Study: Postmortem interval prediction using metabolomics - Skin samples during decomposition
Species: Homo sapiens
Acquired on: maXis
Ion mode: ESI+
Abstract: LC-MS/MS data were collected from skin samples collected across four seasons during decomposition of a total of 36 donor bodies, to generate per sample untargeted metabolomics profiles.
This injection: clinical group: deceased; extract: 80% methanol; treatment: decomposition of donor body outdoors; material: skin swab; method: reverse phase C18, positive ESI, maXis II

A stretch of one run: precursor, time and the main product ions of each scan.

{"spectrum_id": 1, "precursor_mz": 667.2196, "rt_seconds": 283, "mz_values": [337.102, 337.087, 353.195, 353.094, 337.201, 351.222, 338.089, 365.143, 355.201, 609.242, 298.103, 665.442, 347.162, 447.196], "intensity_values": [100, 98, 91, 43, 37, 31, 26, 24, 23, 23, 21, 20, 19, 17]}

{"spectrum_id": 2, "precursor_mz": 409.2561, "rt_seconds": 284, "mz_values": [409.257, 407.225, 293.084, 373.187, 339.239, 268.101, 94.118, 385.101, 133.100, 407.408, 391.086, 264.960, 237.111, 389.191], "intensity_values": [100, 17, 5, 5, 5, 5, 5, 4, 4, 4, 4, 4, 4, 4]}

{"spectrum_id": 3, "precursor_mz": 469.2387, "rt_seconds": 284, "mz_values": [469.239, 227.127, 467.257, 261.105, 453.243, 245.127, 246.146, 163.118, 181.202, 262.111, 373.206, 309.170, 179.074, 297.169], "intensity_values": [100, 18, 14, 10, 9, 4, 4, 4, 3, 3, 3, 3, 3, 3]}

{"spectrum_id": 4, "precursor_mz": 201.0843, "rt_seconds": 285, "mz_values": [183.137, 201.084, 189.022, 147.085, 181.108, 101.095, 156.982], "intensity_values": [100, 85, 30, 27, 26, 20, 14]}

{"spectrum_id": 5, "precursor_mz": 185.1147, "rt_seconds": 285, "mz_values": [148.076, 167.155, 167.047, 161.101], "intensity_values": [100, 79, 68, 53]}

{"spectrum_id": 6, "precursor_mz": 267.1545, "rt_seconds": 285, "mz_values": [267.155, 265.127, 125.101, 250.174, 251.198, 107.086, 135.124, 123.955, 263.062, 181.112, 230.052, 160.991, 247.237, 179.096], "intensity_values": [100, 28, 25, 23, 22, 21, 20, 20, 19, 18, 18, 18, 17, 15]}

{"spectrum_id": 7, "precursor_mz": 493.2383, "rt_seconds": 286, "mz_values": [493.244, 491.281, 429.130, 161.099, 273.145, 249.143, 326.234, 175.142, 360.136, 288.172, 183.120, 277.222, 454.310, 299.121], "intensity_values": [100, 19, 14, 10, 9, 8, 7, 7, 7, 7, 6, 6, 6, 6]}

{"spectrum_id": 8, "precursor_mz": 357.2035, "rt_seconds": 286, "mz_values": [179.108, 125.099, 355.275, 169.082, 163.069, 339.205, 189.108, 339.304, 337.207, 355.134, 134.104, 211.008, 85.024, 320.237], "intensity_values": [100, 29, 24, 18, 16, 16, 16, 14, 13, 13, 12, 12, 11, 11]}

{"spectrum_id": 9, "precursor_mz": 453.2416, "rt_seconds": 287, "mz_values": [451.258, 262.040, 227.130, 345.204, 200.040, 166.093, 394.232, 385.073, 265.143, 451.295, 225.128, 405.161, 413.231, 263.177], "intensity_values": [100, 46, 44, 41, 37, 36, 36, 35, 34, 34, 33, 32, 32, 31]}

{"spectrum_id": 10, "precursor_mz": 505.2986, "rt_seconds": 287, "mz_values": [415.233, 201.110, 215.133, 487.292, 433.247, 329.157, 401.220, 129.055, 503.279, 183.094, 111.035, 416.226, 416.245, 287.172], "intensity_values": [100, 60, 51, 49, 37, 34, 29, 27, 25, 22, 21, 20, 19, 19]}

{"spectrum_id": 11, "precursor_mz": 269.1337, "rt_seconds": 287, "mz_values": [269.132, 267.162, 251.097, 231.212, 251.218, 109.068, 113.080, 155.067, 251.196, 263.043, 113.061, 149.038, 205.184, 217.107], "intensity_values": [100, 56, 32, 29, 28, 25, 24, 24, 23, 22, 21, 21, 21, 21]}

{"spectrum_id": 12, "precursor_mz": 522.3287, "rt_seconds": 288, "mz_values": [201.111, 129.056, 415.220, 487.292, 101.060, 233.081, 489.970, 505.298, 251.067, 133.105, 83.063, 503.263, 383.201, 337.118], "intensity_values": [100, 80, 53, 48, 42, 36, 31, 30, 26, 26, 25, 24, 22, 22]}

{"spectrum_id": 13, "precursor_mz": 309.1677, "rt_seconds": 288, "mz_values": [307.189, 289.181, 273.190, 111.071, 199.113, 172.109, 292.209, 307.152, 209.128, 95.081, 291.190, 179.143, 286.091, 93.058], "intensity_values": [100, 90, 80, 62, 60, 55, 53, 53, 52, 48, 48, 46, 46, 44]}

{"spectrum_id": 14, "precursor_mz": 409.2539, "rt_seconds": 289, "mz_values": [409.254, 407.236, 407.206, 333.180, 390.197, 283.063, 263.149, 96.052, 259.072, 254.158, 256.164, 191.104, 387.283, 175.154], "intensity_values": [100, 17, 13, 7, 7, 6, 6, 6, 6, 6, 6, 5, 5, 5]}

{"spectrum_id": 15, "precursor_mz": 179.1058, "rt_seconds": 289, "mz_values": [179.104, 95.092, 121.071, 107.038, 80.066, 123.042], "intensity_values": [100, 9, 9, 8, 8, 3]}

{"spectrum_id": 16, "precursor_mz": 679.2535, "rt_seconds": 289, "mz_values": [365.135, 337.106, 366.141, 338.102, 335.210], "intensity_values": [100, 54, 22, 7, 4]}

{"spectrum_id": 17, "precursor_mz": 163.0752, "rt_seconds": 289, "mz_values": [163.078, 105.037, 161.092, 89.064], "intensity_values": [100, 18, 12, 9]}

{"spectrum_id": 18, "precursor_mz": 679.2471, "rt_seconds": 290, "mz_values": [365.135, 337.106, 366.143, 338.115, 335.208, 349.202], "intensity_values": [100, 62, 21, 11, 5, 4]}

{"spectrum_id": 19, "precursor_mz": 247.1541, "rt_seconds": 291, "mz_values": [173.078, 89.021, 145.087, 135.026, 88.972, 173.118, 191.039, 155.069, 107.041, 229.141, 198.144, 231.163, 146.096, 191.096], "intensity_values": [100, 96, 54, 47, 33, 32, 31, 30, 26, 26, 19, 19, 19, 17]}

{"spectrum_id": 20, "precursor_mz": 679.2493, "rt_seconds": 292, "mz_values": [365.136, 337.106, 366.136, 335.217, 338.096, 366.073], "intensity_values": [100, 57, 27, 10, 10, 5]}

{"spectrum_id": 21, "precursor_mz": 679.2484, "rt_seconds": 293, "mz_values": [365.133, 337.102, 366.136, 365.192, 338.108, 367.131], "intensity_values": [100, 47, 20, 6, 5, 4]}

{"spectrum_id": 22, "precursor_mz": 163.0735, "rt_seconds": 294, "mz_values": [163.073, 105.033, 107.065, 95.048, 161.088], "intensity_values": [100, 31, 22, 8, 8]}

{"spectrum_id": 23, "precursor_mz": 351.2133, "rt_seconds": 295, "mz_values": [351.212, 349.226, 349.188, 223.066, 332.233, 125.072, 207.139, 259.179, 342.654, 108.991, 143.050, 195.095, 197.071, 135.120], "intensity_values": [100, 12, 10, 8, 8, 8, 8, 8, 8, 7, 7, 7, 7, 7]}

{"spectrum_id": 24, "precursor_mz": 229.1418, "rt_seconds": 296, "mz_values": [211.082, 105.034, 109.101, 101.097, 149.062, 224.924, 173.108, 211.167, 157.090, 192.175], "intensity_values": [100, 73, 51, 48, 47, 43, 42, 42, 40, 40]}

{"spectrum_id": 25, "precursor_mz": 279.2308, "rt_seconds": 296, "mz_values": [233.232, 95.089, 127.110, 94.071, 236.210, 167.106, 182.123, 261.150, 150.141, 129.107, 153.125, 177.131, 167.065, 192.087], "intensity_values": [100, 57, 36, 36, 36, 35, 33, 33, 33, 32, 31, 31, 29, 29]}

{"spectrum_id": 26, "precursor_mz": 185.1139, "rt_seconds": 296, "mz_values": [185.114, 97.067, 123.082, 101.947, 163.119, 129.070, 181.033], "intensity_values": [100, 11, 10, 9, 9, 8, 6]}

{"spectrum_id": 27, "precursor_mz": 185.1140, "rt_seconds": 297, "mz_values": [185.112, 167.093, 149.080], "intensity_values": [100, 13, 10]}

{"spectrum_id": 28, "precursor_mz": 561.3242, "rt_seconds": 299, "mz_values": [561.317, 337.095, 374.228, 355.218, 543.314, 373.229, 245.135, 179.111, 227.113, 373.199, 388.237, 189.109, 289.183, 559.316], "intensity_values": [100, 89, 76, 70, 63, 62, 58, 55, 53, 49, 49, 48, 47, 47]}

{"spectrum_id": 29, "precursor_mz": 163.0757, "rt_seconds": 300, "mz_values": [105.027, 107.067, 101.097, 82.989], "intensity_values": [100, 82, 29, 15]}

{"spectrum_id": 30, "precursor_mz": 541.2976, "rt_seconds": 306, "mz_values": [541.301, 539.250, 227.127, 157.087, 261.103, 177.108, 233.085, 421.171, 183.093, 208.171, 326.148, 189.088, 161.992, 317.217], "intensity_values": [100, 14, 9, 9, 9, 8, 8, 7, 6, 6, 6, 6, 6, 6]}

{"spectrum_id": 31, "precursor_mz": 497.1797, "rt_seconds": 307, "mz_values": [261.106, 233.058, 233.080, 337.091, 278.075, 495.273, 323.234, 463.359, 306.031, 337.250, 165.129, 277.036, 293.173, 340.235], "intensity_values": [100, 78, 76, 70, 46, 42, 41, 41, 36, 36, 34, 34, 34, 34]}

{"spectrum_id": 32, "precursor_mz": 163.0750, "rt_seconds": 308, "mz_values": [163.073, 105.033, 101.089, 106.035], "intensity_values": [100, 38, 12, 9]}

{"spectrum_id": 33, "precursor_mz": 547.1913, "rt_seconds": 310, "mz_values": [337.105, 338.114, 233.078, 545.368, 338.082, 234.087, 335.216, 336.208, 337.239, 339.085, 337.014, 245.128], "intensity_values": [100, 31, 24, 10, 9, 7, 6, 6, 5, 4, 4, 4]}

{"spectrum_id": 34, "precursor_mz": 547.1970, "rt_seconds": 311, "mz_values": [337.105, 338.102, 233.082, 335.195, 531.251, 545.362, 336.207, 195.094, 301.259, 113.077, 545.315, 203.093, 183.141, 189.115], "intensity_values": [100, 31, 18, 9, 7, 5, 5, 5, 5, 5, 5, 5, 4, 4]}

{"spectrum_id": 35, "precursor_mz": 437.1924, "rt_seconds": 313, "mz_values": [437.188, 435.269, 121.104, 343.209, 389.220, 161.080, 201.187, 105.070, 391.271, 297.003, 237.169, 263.123, 163.071, 297.203], "intensity_values": [100, 14, 6, 6, 6, 6, 5, 5, 5, 5, 5, 4, 4, 4]}

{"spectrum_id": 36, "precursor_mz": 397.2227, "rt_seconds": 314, "mz_values": [397.221, 369.177, 261.213, 369.227, 189.128, 261.088, 247.089, 395.268, 173.104, 109.096, 95.050, 107.085, 189.101, 249.029], "intensity_values": [100, 9, 9, 8, 7, 7, 7, 6, 6, 5, 5, 5, 5, 5]}

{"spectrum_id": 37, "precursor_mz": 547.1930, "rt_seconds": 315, "mz_values": [337.106, 335.218, 233.078, 338.109, 336.216, 335.162, 337.226, 358.282, 496.488, 369.230, 509.088, 189.120, 235.104, 431.520], "intensity_values": [100, 68, 59, 19, 19, 18, 8, 8, 6, 6, 6, 6, 6, 6]}

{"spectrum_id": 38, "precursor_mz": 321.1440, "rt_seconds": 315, "mz_values": [303.232, 192.148, 227.037, 163.142, 304.185, 286.220, 133.105, 199.154, 245.986, 275.197, 235.128, 305.180, 238.153, 189.173], "intensity_values": [100, 48, 47, 39, 36, 32, 30, 30, 29, 29, 28, 28, 28, 27]}

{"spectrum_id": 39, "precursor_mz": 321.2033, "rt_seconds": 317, "mz_values": [321.205, 259.168, 111.076, 319.311, 151.065, 305.208, 167.068, 277.180, 301.308, 319.214, 169.058, 154.060, 243.105, 319.152], "intensity_values": [100, 12, 6, 5, 5, 5, 4, 4, 3, 3, 3, 3, 2, 2]}

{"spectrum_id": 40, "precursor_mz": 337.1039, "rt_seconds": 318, "mz_values": [337.104, 335.218], "intensity_values": [100, 19]}

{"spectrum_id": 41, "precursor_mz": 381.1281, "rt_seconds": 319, "mz_values": [381.123, 379.230, 379.206, 181.115, 203.009, 185.132, 159.086, 121.098, 240.182, 344.232, 315.162, 97.047, 268.113, 272.200], "intensity_values": [100, 31, 29, 23, 19, 17, 16, 16, 15, 15, 15, 15, 14, 13]}

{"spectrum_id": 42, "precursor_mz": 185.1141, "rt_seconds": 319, "mz_values": [185.114, 165.913, 167.084], "intensity_values": [100, 6, 4]}

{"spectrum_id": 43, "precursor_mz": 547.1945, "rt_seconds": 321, "mz_values": [337.102, 335.220, 233.080, 338.103, 234.085, 227.125, 545.333, 336.221, 337.199, 365.148, 335.141, 169.030, 245.147, 105.067], "intensity_values": [100, 45, 37, 27, 13, 10, 8, 7, 6, 5, 5, 4, 4, 4]}

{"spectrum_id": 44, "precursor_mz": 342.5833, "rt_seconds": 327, "mz_values": [163.074, 105.033, 149.059, 283.022, 238.998, 284.025, 164.074, 149.009, 281.027, 212.988, 340.227, 325.238, 323.216, 165.080], "intensity_values": [100, 66, 62, 40, 12, 11, 10, 9, 9, 9, 7, 7, 7, 6]}

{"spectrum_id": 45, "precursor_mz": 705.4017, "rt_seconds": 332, "mz_values": [393.258, 365.133, 337.101, 201.112, 415.213, 615.338, 394.259, 616.333, 705.401, 687.400, 129.054, 401.199, 366.123, 687.372], "intensity_values": [100, 86, 80, 57, 38, 35, 34, 31, 30, 27, 26, 24, 22, 21]}

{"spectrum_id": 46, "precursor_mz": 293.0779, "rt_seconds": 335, "mz_values": [291.186, 277.214, 99.079, 179.143, 131.061, 95.082, 293.078, 173.123, 291.137, 253.109, 189.116, 193.155, 206.119, 275.216], "intensity_values": [100, 79, 56, 55, 53, 47, 44, 42, 38, 37, 36, 33, 32, 32]}

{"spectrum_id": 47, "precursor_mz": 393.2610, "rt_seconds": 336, "mz_values": [393.261, 391.246, 391.208, 391.164, 217.190, 335.258, 328.172, 198.090, 157.996, 221.161, 335.215, 275.198, 195.063, 158.094], "intensity_values": [100, 44, 17, 16, 12, 11, 11, 10, 10, 10, 10, 9, 9, 9]}

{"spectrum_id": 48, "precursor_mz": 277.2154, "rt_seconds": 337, "mz_values": [277.212, 233.134, 229.973, 122.095, 275.208, 107.067, 163.073, 201.145, 109.100, 217.199, 135.093, 232.210, 249.112, 237.042], "intensity_values": [100, 46, 44, 42, 38, 36, 33, 32, 27, 26, 24, 22, 21, 20]}

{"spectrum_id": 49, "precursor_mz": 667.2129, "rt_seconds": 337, "mz_values": [337.102, 338.112, 665.380, 351.198, 357.138, 665.475, 337.239, 351.120, 195.095, 381.235, 157.106, 293.131, 410.261, 225.071], "intensity_values": [100, 22, 14, 12, 12, 11, 10, 10, 8, 8, 7, 7, 7, 7]}

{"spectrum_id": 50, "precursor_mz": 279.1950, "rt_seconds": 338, "mz_values": [174.060, 244.213, 169.042, 95.081, 142.135, 162.950, 109.105, 167.819, 204.027, 97.055, 245.231, 139.021, 205.087, 261.182], "intensity_values": [100, 82, 73, 71, 64, 63, 62, 60, 59, 58, 58, 54, 54, 54]}

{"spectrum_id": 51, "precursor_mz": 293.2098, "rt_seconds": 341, "mz_values": [293.207, 291.191, 275.204, 163.115, 165.131, 235.132, 151.108, 222.070, 107.091, 95.091, 105.073, 277.219, 203.179, 163.145], "intensity_values": [100, 7, 7, 6, 4, 4, 4, 4, 4, 3, 3, 3, 3, 3]}

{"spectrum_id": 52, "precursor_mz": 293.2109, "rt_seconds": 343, "mz_values": [293.207, 291.200, 277.208, 277.184, 246.046, 263.216, 127.104, 179.158, 95.045, 167.100, 259.005, 199.030, 165.126, 209.122], "intensity_values": [100, 61, 27, 13, 12, 12, 12, 12, 12, 12, 12, 11, 10, 10]}

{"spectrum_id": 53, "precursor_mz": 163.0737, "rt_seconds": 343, "mz_values": [163.076, 105.036], "intensity_values": [100, 37]}

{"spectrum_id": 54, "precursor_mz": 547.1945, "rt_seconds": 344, "mz_values": [337.103, 233.079, 338.112, 545.348, 545.310, 337.236], "intensity_values": [100, 15, 12, 10, 9, 6]}

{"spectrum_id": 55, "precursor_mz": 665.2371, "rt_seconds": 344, "mz_values": [351.117, 337.105, 352.120, 338.105, 365.141, 353.133, 352.075, 351.006], "intensity_values": [100, 63, 26, 13, 6, 5, 5, 4]}

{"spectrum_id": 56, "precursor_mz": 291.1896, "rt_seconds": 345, "mz_values": [291.192, 255.226, 275.207, 215.173, 193.107, 203.083, 161.058, 163.157, 100.087, 244.178, 273.131, 237.225, 273.175, 255.042], "intensity_values": [100, 23, 16, 13, 11, 10, 10, 10, 9, 8, 8, 7, 7, 7]}

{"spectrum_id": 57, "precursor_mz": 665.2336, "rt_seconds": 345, "mz_values": [351.119, 337.103, 338.106, 352.123, 663.424, 351.044, 339.135], "intensity_values": [100, 91, 23, 22, 4, 4, 4]}

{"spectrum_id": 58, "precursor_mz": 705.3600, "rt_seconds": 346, "mz_values": [391.246, 365.134, 392.248, 391.149, 393.237, 703.391, 366.101], "intensity_values": [100, 22, 22, 6, 6, 5, 4]}

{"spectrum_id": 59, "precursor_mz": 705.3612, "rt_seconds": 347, "mz_values": [391.245, 365.140, 366.148, 392.245, 337.084, 333.193, 407.057, 419.241, 393.266, 609.406, 234.159, 139.156, 229.017, 393.181], "intensity_values": [100, 52, 24, 16, 9, 9, 8, 7, 7, 6, 6, 5, 5, 5]}

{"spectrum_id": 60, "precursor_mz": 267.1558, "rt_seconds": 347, "mz_values": [205.184, 99.116, 249.152, 228.231, 251.196, 98.107, 223.214, 123.117, 215.024, 227.001, 242.054, 183.120, 175.156, 245.020], "intensity_values": [100, 61, 60, 54, 54, 50, 48, 44, 43, 43, 43, 42, 41, 41]}

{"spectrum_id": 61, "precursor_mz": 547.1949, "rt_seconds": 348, "mz_values": [337.104, 338.106, 233.077, 333.189, 544.337, 167.153, 255.243, 139.114, 545.362, 341.150], "intensity_values": [100, 26, 16, 5, 5, 4, 4, 4, 4, 4]}

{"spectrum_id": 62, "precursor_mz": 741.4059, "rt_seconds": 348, "mz_values": [741.401, 738.405, 739.403, 469.234, 531.290, 725.421, 171.070, 359.254, 387.234, 739.450, 171.057, 265.106, 521.326, 427.227], "intensity_values": [100, 15, 14, 12, 11, 11, 10, 9, 9, 9, 9, 9, 8, 8]}

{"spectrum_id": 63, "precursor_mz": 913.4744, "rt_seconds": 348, "mz_values": [913.478, 365.137, 193.111, 227.072, 728.319, 525.333, 641.257, 641.336, 578.240, 406.976, 245.141, 473.292, 237.118, 837.509], "intensity_values": [100, 9, 6, 6, 6, 6, 6, 6, 5, 5, 5, 5, 5, 5]}

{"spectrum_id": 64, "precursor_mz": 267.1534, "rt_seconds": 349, "mz_values": [267.153, 251.203, 109.102, 249.200, 93.067, 163.116, 249.229, 154.052, 211.106, 98.988, 95.086, 207.180, 137.110, 227.037], "intensity_values": [100, 28, 20, 15, 14, 14, 13, 13, 12, 12, 11, 11, 10, 10]}

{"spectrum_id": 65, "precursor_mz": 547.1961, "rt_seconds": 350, "mz_values": [337.102, 261.102, 338.107, 545.364, 261.072, 262.117, 233.078, 223.133, 229.117, 335.199, 209.147, 469.307, 93.067, 229.145], "intensity_values": [100, 25, 25, 12, 9, 8, 7, 7, 7, 7, 6, 6, 6, 6]}

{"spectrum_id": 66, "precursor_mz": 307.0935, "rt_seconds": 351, "mz_values": [307.090, 291.186, 289.215, 289.274, 266.162, 163.075, 175.069, 251.194, 149.062, 301.000, 282.902, 199.059, 245.172, 249.133], "intensity_values": [100, 11, 10, 8, 7, 7, 6, 6, 6, 6, 5, 5, 4, 4]}

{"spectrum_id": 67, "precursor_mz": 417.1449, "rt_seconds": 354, "mz_values": [417.142, 253.147, 273.032, 314.062, 273.005, 208.097, 139.080, 274.042, 183.102, 321.195, 415.275, 255.077, 177.088, 163.067], "intensity_values": [100, 3, 3, 3, 3, 3, 2, 2, 2, 2, 2, 2, 2, 2]}

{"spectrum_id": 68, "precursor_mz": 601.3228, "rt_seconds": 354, "mz_values": [601.315, 201.111, 401.214, 365.136, 129.056, 183.097, 599.344, 337.103, 111.046, 529.249, 202.116, 402.234, 402.198, 255.157], "intensity_values": [100, 96, 52, 32, 30, 30, 23, 20, 19, 18, 14, 13, 12, 10]}

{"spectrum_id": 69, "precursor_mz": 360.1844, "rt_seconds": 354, "mz_values": [163.075, 164.085, 341.258, 340.253, 189.097, 358.320, 245.068, 343.250, 109.098, 189.060, 207.198, 140.123, 185.113, 154.135], "intensity_values": [100, 13, 13, 12, 11, 11, 10, 9, 9, 9, 9, 8, 8, 8]}

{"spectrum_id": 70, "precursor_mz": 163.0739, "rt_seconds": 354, "mz_values": [163.078, 105.019, 106.039, 122.059], "intensity_values": [100, 30, 10, 10]}

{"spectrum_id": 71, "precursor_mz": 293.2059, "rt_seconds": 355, "mz_values": [293.208, 109.100, 279.226, 209.111, 182.056, 113.058, 238.105, 97.104, 188.085, 221.046, 259.181, 153.028, 291.108, 95.079], "intensity_values": [100, 9, 7, 6, 6, 6, 6, 5, 5, 5, 4, 4, 4, 4]}

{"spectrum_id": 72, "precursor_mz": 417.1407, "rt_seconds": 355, "mz_values": [335.190, 165.127, 415.201, 336.195, 315.154, 322.229, 415.057, 233.081, 250.101, 287.226, 253.131, 215.130, 185.131, 353.202], "intensity_values": [100, 90, 76, 74, 73, 61, 61, 58, 58, 58, 56, 53, 51, 49]}

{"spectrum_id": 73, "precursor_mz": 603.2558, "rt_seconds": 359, "mz_values": [365.136, 261.111, 337.108, 262.109, 366.136, 601.365, 365.054, 337.402, 411.290, 278.110, 259.094, 601.275, 364.189, 95.083], "intensity_values": [100, 64, 17, 14, 10, 9, 6, 6, 6, 5, 5, 4, 4, 4]}

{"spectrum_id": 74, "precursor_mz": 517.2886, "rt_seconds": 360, "mz_values": [517.295, 377.137, 378.145, 295.152, 179.104, 231.126, 155.055, 261.107, 515.346, 193.104, 227.205, 337.101, 515.314, 315.144], "intensity_values": [100, 14, 6, 6, 5, 5, 5, 5, 5, 5, 5, 4, 4, 4]}

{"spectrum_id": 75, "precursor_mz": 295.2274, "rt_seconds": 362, "mz_values": [277.213, 295.223, 189.111, 293.206, 278.216, 259.205, 157.109, 99.086, 180.142, 179.134, 95.089, 151.108, 249.226, 147.118], "intensity_values": [100, 78, 52, 46, 18, 17, 16, 15, 14, 13, 12, 11, 11, 10]}

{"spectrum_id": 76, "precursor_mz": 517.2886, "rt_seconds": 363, "mz_values": [517.293, 515.361, 377.132, 313.156, 378.144, 377.088, 429.259, 515.286, 515.325, 365.213, 211.032, 191.097, 113.052, 465.332], "intensity_values": [100, 15, 14, 13, 11, 9, 7, 7, 6, 6, 5, 5, 5, 5]}

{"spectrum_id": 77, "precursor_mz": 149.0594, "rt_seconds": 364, "mz_values": [149.057, 105.031, 115.007], "intensity_values": [100, 32, 4]}

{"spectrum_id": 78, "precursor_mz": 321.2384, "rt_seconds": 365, "mz_values": [321.237, 245.223, 319.220, 246.234, 113.086, 131.084, 253.274, 305.147, 262.151, 196.993, 277.103, 111.069, 304.260, 318.056], "intensity_values": [100, 15, 14, 10, 8, 7, 6, 6, 6, 5, 4, 4, 4, 3]}

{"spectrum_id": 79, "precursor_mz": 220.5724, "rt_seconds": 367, "mz_values": [105.033, 105.012, 161.094, 197.008, 209.028, 163.074, 203.097, 200.980, 195.923, 106.026, 215.025, 182.960, 191.020, 216.001], "intensity_values": [100, 29, 20, 19, 18, 16, 15, 15, 14, 14, 13, 11, 9, 8]}

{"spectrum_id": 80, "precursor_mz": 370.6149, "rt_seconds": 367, "mz_values": [163.076, 105.035, 164.075, 106.036, 311.058, 368.137, 357.039], "intensity_values": [100, 50, 13, 6, 6, 5, 4]}

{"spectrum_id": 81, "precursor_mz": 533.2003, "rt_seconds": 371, "mz_values": [362.122, 163.073, 105.033, 503.143, 521.150, 399.112, 164.079, 504.142, 309.182, 160.992, 117.093, 531.277, 522.139, 93.073], "intensity_values": [100, 86, 74, 69, 66, 37, 24, 21, 19, 19, 19, 18, 17, 17]}

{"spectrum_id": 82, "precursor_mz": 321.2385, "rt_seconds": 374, "mz_values": [321.238, 97.099, 303.222, 304.235, 119.080, 179.146, 319.239, 109.054, 229.064, 264.244, 227.042, 256.075, 279.092, 319.205], "intensity_values": [100, 2, 2, 2, 2, 2, 2, 2, 1, 1, 1, 1, 1, 1]}

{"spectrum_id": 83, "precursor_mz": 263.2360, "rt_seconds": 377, "mz_values": [263.233, 110.096, 242.019, 177.165, 192.114, 107.087, 234.062, 219.204, 109.102, 189.166, 259.122, 193.114, 199.013, 103.078], "intensity_values": [100, 28, 25, 25, 25, 25, 24, 23, 21, 21, 21, 19, 19, 18]}

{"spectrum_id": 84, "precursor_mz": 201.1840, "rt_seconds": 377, "mz_values": [201.181, 103.077, 89.065, 117.092, 159.068, 125.093, 111.077, 118.093, 112.086, 131.949, 126.098, 173.153, 163.145, 159.125], "intensity_values": [100, 25, 14, 10, 7, 6, 6, 6, 5, 5, 4, 4, 3, 3]}

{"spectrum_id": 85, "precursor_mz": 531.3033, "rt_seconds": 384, "mz_values": [531.304, 233.075, 529.367, 391.151, 327.174, 234.088, 319.212, 392.155, 309.168, 529.251, 529.167, 529.295, 391.102, 89.060], "intensity_values": [100, 23, 23, 11, 5, 4, 4, 4, 3, 3, 3, 2, 2, 2]}

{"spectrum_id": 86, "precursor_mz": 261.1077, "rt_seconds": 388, "mz_values": [96.085, 149.097, 243.126, 259.166, 203.178, 203.003, 141.118, 242.994, 243.210, 207.141], "intensity_values": [100, 100, 77, 66, 65, 58, 55, 47, 47, 45]}

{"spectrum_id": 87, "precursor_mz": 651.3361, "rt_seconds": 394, "mz_values": [649.445, 651.332, 337.103, 338.109, 339.108, 649.334, 365.145], "intensity_values": [100, 92, 69, 12, 6, 6, 5]}

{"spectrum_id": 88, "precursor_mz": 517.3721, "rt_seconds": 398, "mz_values": [517.375, 515.327, 177.110, 133.087, 253.230, 119.088, 478.224, 102.062, 272.263, 315.298, 497.314, 207.120, 213.110, 358.111], "intensity_values": [100, 9, 9, 8, 4, 3, 3, 3, 3, 3, 3, 2, 2, 2]}

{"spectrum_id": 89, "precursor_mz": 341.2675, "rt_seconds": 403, "mz_values": [341.263, 163.077, 105.038, 111.045, 111.123, 217.011, 101.066, 145.014, 142.162, 298.270, 129.055, 102.058, 143.961, 235.043], "intensity_values": [100, 40, 21, 15, 8, 7, 6, 6, 6, 6, 5, 5, 5, 5]}

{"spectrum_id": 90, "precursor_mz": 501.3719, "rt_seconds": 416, "mz_values": [501.373, 499.357, 341.250, 133.069, 499.286, 99.083, 427.358, 466.298, 187.141, 245.098, 263.046, 264.247, 218.154, 165.173], "intensity_values": [100, 4, 3, 2, 2, 2, 2, 2, 2, 2, 2, 2, 2, 2]}

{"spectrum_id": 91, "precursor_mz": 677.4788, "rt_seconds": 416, "mz_values": [677.479, 365.134, 337.099, 311.263, 355.278, 366.130, 338.105, 195.102, 365.086, 675.445, 470.321, 365.043, 152.113, 674.514], "intensity_values": [100, 49, 13, 8, 6, 6, 6, 6, 6, 4, 3, 3, 3, 3]}
